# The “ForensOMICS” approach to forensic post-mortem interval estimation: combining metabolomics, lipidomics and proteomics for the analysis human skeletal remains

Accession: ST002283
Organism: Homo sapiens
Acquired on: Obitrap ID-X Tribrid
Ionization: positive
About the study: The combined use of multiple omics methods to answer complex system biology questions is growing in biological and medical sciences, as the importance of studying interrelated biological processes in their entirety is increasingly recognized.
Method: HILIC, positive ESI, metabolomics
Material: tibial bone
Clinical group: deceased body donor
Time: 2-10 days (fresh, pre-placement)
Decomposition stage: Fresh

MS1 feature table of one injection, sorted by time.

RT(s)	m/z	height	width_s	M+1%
170	484.3801	5.0e4	4	-
170	350.3261	4.6e4	13	-
170	252.9964	4.4e4	4	-
170	185.0915	4.2e4	11	-
170	284.1778	4.1e4	6	-
170	240.1516	4.0e4	6	-
170	683.4979	3.8e4	7	-
170	169.0966	3.4e4	3	-
170	158.1535	3.1e4	14	-
170	554.0576	1.0e5	4	-
170	449.6234	9.4e4	5	-
170	473.2982	8.9e4	5	-
170	164.0925	7.4e4	3	-
170	568.7333	7.4e4	10	-
170	902.1250	6.9e4	5	-
170	537.5337	5.0e4	6	-
170	242.1490	4.7e4	4	-
170	553.2990	4.6e4	4	-
171	487.9738	9.3e4	5	94
171	341.2429	7.8e4	5	-
171	412.2187	7.3e4	4	-
171	410.1706	4.8e4	3	-
171	116.0702	4.7e4	11	-
171	923.6365	4.2e4	11	-
171	892.5396	3.7e4	3	-
171	423.7764	3.4e4	8	-
172	228.1335	1.8e5	6	-
172	250.1155	8.6e4	5	-
172	282.1422	3.6e4	6	-
172	507.2438	1.1e5	3	-
172	616.9583	8.3e4	4	-
172	800.5584	7.9e4	5	-
172	210.1230	7.5e4	5	-
172	822.0704	7.3e4	10	-
172	473.6328	6.9e4	4	-
172	502.6493	6.3e4	5	92
172	298.1853	5.4e4	10	-
172	350.2319	5.4e4	4	-
172	514.3891	4.7e4	5	-
172	463.2157	3.7e4	4	-
172	641.5384	3.3e4	8	-
173	204.1225	3.0e5	4	-
173	284.1596	7.0e4	4	-
173	323.1685	6.7e4	5	-
173	393.2095	5.8e4	13	-
173	517.3243	5.8e4	5	86
173	280.1261	4.9e4	3	-
173	224.1001	4.7e4	5	-
173	258.1440	4.7e4	3	-
173	198.1484	4.1e4	2	-
173	184.1075	4.0e4	6	-
173	887.6087	3.8e4	8	-
173	554.3923	3.8e4	6	-
173	945.6493	3.7e4	5	-
173	175.0960	3.5e4	5	-
173	296.1212	3.1e4	4	-
173	274.1390	3.1e4	3	-
174	174.1120	5.3e4	5	-
175	799.0002	1.2e5	5	-
175	184.9850	7.2e4	22	-
175	248.1022	6.0e4	3	-
175	183.1122	5.9e4	10	-
175	531.9999	5.7e4	4	70
175	809.6507	5.5e4	5	-
175	276.1546	5.4e4	3	-
175	372.2233	4.8e4	5	-
175	205.0966	3.9e4	3	-
175	301.1862	3.8e4	3	-
175	375.3468	3.3e4	6	-
175	199.0708	5.7e4	3	-
175	130.0858	3.4e4	3	-
175	114.0546	3.2e4	3	-
176	399.3576	1.9e5	4	31
176	799.6666	8.9e4	6	48
176	887.0520	5.6e4	6	-
176	850.7826	4.9e4	6	-
176	835.6633	4.7e4	5	-
176	783.6350	3.9e4	2	-
176	225.1227	3.8e4	3	-
176	495.8134	3.3e4	8	-
176	282.2783	3.0e5	4	20
176	327.2270	1.8e5	5	27
176	127.0498	1.1e5	4	-
176	207.0871	5.4e4	3	-
176	328.1858	4.9e4	5	-
177	293.1578	4.3e4	2	-
177	350.1681	4.1e4	2	-
178	160.0964	9.6e4	4	-
178	362.2532	6.7e4	6	-
178	524.7074	5.1e4	24	-
178	254.1128	5.1e4	4	-
178	324.1524	3.2e4	4	-
178	445.7896	3.2e4	7	-
178	815.0756	3.1e4	9	-
179	929.5740	2.5e5	4	90
179	155.0810	1.5e5	4	-
179	951.5873	1.5e5	4	60
179	721.5051	1.4e5	7	45
179	992.7429	1.3e5	25	-
179	118.0858	1.2e5	23	-
